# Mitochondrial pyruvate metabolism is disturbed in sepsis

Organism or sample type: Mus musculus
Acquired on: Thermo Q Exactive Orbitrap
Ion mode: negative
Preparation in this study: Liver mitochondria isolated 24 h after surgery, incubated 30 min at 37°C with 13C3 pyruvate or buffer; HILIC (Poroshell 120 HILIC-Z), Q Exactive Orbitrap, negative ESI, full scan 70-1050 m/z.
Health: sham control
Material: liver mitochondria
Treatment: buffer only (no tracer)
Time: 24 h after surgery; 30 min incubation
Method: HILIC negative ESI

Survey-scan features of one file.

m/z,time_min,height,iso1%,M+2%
370.185,24.77,1.5e6,-,-
343.258,24.78,3.7e6,20,-
266.139,24.79,1.9e6,-,-
372.201,24.79,5.6e5,-,-
156.106,24.79,5.0e5,-,-
158.107,24.79,4.6e5,-,-
240.123,24.80,3.5e6,14,-
310.164,24.80,3.4e6,-,-
226.138,24.80,6.3e5,-,-
327.227,24.81,1.4e6,20,-
340.138,24.81,9.2e5,-,-
285.253,24.81,6.5e5,-,-
345.273,24.81,5.3e5,-,-
283.238,24.82,1.3e6,19,-
267.207,24.84,6.8e5,-,-
315.227,24.84,6.5e5,-,-
213.149,24.85,9.3e5,-,-
138.092,24.85,7.1e5,-,-
255.207,24.85,6.4e5,-,-
243.170,24.87,3.6e6,14,-
340.174,24.87,6.7e5,-,-
302.195,24.89,2.0e6,17,-
324.143,24.90,8.9e5,-,-
411.121,24.90,6.5e5,-,-
238.108,24.92,3.4e6,14,-
296.149,24.92,1.4e6,17,-
341.206,24.92,6.2e5,-,-
299.204,24.93,4.3e6,-,-
312.180,24.93,4.0e6,17,-
352.156,24.93,6.4e5,-,-
306.133,24.94,5.5e5,-,-
186.077,24.96,8.3e5,-,-
399.321,24.97,1.3e7,-,-
209.118,24.97,6.5e5,-,-
556.360,24.97,5.1e5,-,-
339.299,24.98,4.2e6,24,-
375.276,24.98,1.1e6,-,-
228.160,24.99,1.3e7,14,-
509.359,24.99,1.8e6,35,-
220.097,25.01,6.4e5,-,-
282.198,25.02,5.6e5,-,-
347.232,25.03,1.6e6,-,-
329.206,25.03,8.9e5,-,-
144.111,25.03,5.3e5,-,-
268.154,25.04,4.3e6,15,-
321.180,25.04,5.6e5,-,-
281.194,25.06,7.8e6,-,-
254.175,25.06,4.7e6,15,-
318.182,25.06,9.1e5,-,-
277.191,25.07,4.6e5,-,-
143.108,25.08,5.8e6,-,-
354.190,25.10,2.4e6,-,-
153.092,25.11,5.7e5,-,-
253.167,25.12,5.5e5,-,-
255.170,25.13,5.0e5,-,-
355.193,25.13,4.8e5,-,-
303.227,25.14,1.0e6,-,-
128.072,25.16,7.7e5,-,-
239.176,25.16,5.2e5,-,-
225.149,25.17,5.0e5,-,-
295.201,25.18,4.5e6,-,-
413.264,25.18,6.0e5,-,-
280.154,25.21,9.9e5,-,-
285.189,25.21,5.3e5,-,-
222.113,25.22,1.4e6,-,-
187.134,25.22,4.6e5,-,-
357.237,25.25,1.7e6,-,-
209.105,25.26,1.3e6,-,-
355.258,25.27,1.4e6,23,-
344.169,25.27,4.5e5,-,-
284.185,25.27,2.6e6,-,-
348.192,25.27,7.9e5,-,-
296.185,25.28,9.1e6,17,-
297.217,25.28,1.9e6,18,-
367.294,25.28,7.7e5,-,-
540.373,25.28,4.8e5,-,-
522.354,25.28,4.8e5,-,-
201.149,25.28,4.6e5,-,-
284.149,25.29,2.4e6,16,-
625.443,25.29,7.1e5,42,-
241.191,25.30,9.9e5,-,-
328.247,25.30,4.6e5,-,-
172.958,25.31,4.8e5,-,-
539.369,25.32,1.3e6,-,-
301.211,25.35,9.9e5,-,-
303.191,25.36,2.7e6,16,-
252.159,25.36,1.9e6,-,-
355.294,25.37,5.5e5,-,-
154.124,25.38,1.0e6,-,-
236.201,25.38,5.8e5,-,-
553.385,25.39,1.3e6,34,-
312.126,25.40,1.4e6,-,-
467.312,25.40,1.0e6,29,-
484.338,25.40,5.1e5,-,-
322.163,25.41,4.4e5,-,-
98.061,25.43,4.1e6,6,-
317.206,25.43,1.5e6,-,-
481.327,25.43,1.2e6,-,-
413.300,25.43,1.0e6,-,-
498.354,25.43,8.6e5,-,-
257.186,25.44,3.4e6,14,-
253.143,25.44,2.1e6,-,-
184.170,25.44,1.5e6,-,-
209.154,25.44,6.1e5,-,-
171.150,25.45,1.6e6,-,-
325.211,25.46,1.1e6,-,-
342.190,25.46,8.3e5,-,-
264.243,25.46,5.4e5,-,-
425.336,25.47,6.6e6,25,-
233.117,25.47,2.1e6,17,-
580.469,25.47,5.2e5,-,-
523.374,25.48,1.3e6,30,-
526.394,25.49,5.7e5,-,-
198.149,25.50,2.7e6,12,-
343.258,25.51,4.9e6,20,-
525.390,25.51,1.9e6,-,-
371.253,25.51,1.4e6,-,-
344.242,25.52,1.1e7,21,-
142.123,25.52,5.7e6,9,-
350.231,25.52,8.9e5,-,-
283.238,25.53,2.0e6,-,-
284.131,25.53,7.7e5,-,-
284.222,25.57,1.0e7,-,-
511.375,25.57,1.3e6,-,-
213.149,25.57,8.5e5,-,-
342.299,25.58,6.8e6,-,-
337.284,25.58,2.1e6,-,-
260.164,25.58,5.7e5,-,-
285.225,25.60,1.8e6,-,-
320.198,25.60,9.2e5,-,-
187.134,25.60,5.8e5,-,-
343.302,25.62,1.4e6,-,-
397.305,25.62,1.2e6,24,-
339.226,25.63,1.6e6,22,-
145.087,25.65,1.2e6,-,-
282.170,25.69,2.8e6,16,-
298.273,25.70,1.3e6,19,-
328.284,25.72,4.6e6,21,-
227.128,25.72,1.7e6,-,-
201.149,25.74,1.4e6,-,-
338.195,25.74,9.6e5,-,-
337.211,25.74,9.6e5,-,-
338.287,25.74,4.6e5,-,-
214.144,25.75,2.3e6,-,-
196.134,25.75,2.2e6,12,-
226.180,25.75,1.4e6,-,-
286.201,25.77,1.7e6,-,-
327.227,25.79,1.9e6,-,-
363.226,25.79,7.6e5,-,-
196.170,25.79,6.3e5,-,-
193.123,25.79,5.0e5,-,-
243.159,25.81,1.0e6,-,-
318.227,25.81,8.9e5,-,-
242.175,25.82,1.4e7,14,2
183.139,25.82,1.4e6,-,-
324.180,25.82,6.6e5,-,-
220.133,25.82,5.2e5,-,-
262.144,25.83,5.8e5,-,-
359.253,25.85,1.2e6,-,-
308.185,25.86,1.4e6,21,-
252.196,25.87,1.4e6,18,-
335.209,25.87,4.8e5,-,-
321.253,25.87,4.7e5,-,-
100.077,25.88,1.0e6,-,-
357.310,25.88,6.2e5,-,-
239.128,25.88,5.8e5,-,-
445.185,25.88,5.4e5,-,-
310.201,25.89,8.0e6,19,-
264.196,25.89,2.4e6,18,-
329.242,25.89,1.9e6,-,-
102.056,25.90,2.2e6,-,-
192.139,25.90,8.2e5,-,-
368.206,25.91,4.7e5,-,-
223.028,25.92,5.0e6,-,-
223.133,25.93,8.3e5,-,-
224.027,25.93,7.6e5,-,-
370.233,25.94,4.4e5,-,-
240.062,25.95,9.8e5,-,-
411.321,25.95,6.6e5,-,-
173.909,25.95,6.1e5,-,-
225.024,25.95,5.2e5,-,-
415.316,25.96,6.2e5,-,-
325.200,25.98,5.4e5,-,-
427.353,25.98,4.9e5,-,-
484.375,25.98,4.9e5,-,-
240.058,25.98,2.5e6,-,-
186.149,25.98,1.7e6,-,-
316.211,25.98,1.2e6,-,-
174.908,25.98,5.5e5,-,-
170.910,25.98,5.1e5,-,-
292.190,25.99,1.6e6,-,-
241.056,25.99,1.6e6,-,-
334.248,26.02,3.5e6,-,-
176.909,26.03,8.3e5,-,-
267.207,26.04,7.4e5,-,-
291.170,26.04,6.7e5,-,-
327.263,26.04,5.1e5,-,-
335.251,26.06,6.9e5,-,-
314.232,26.10,8.1e5,-,-
322.200,26.10,7.1e5,-,-
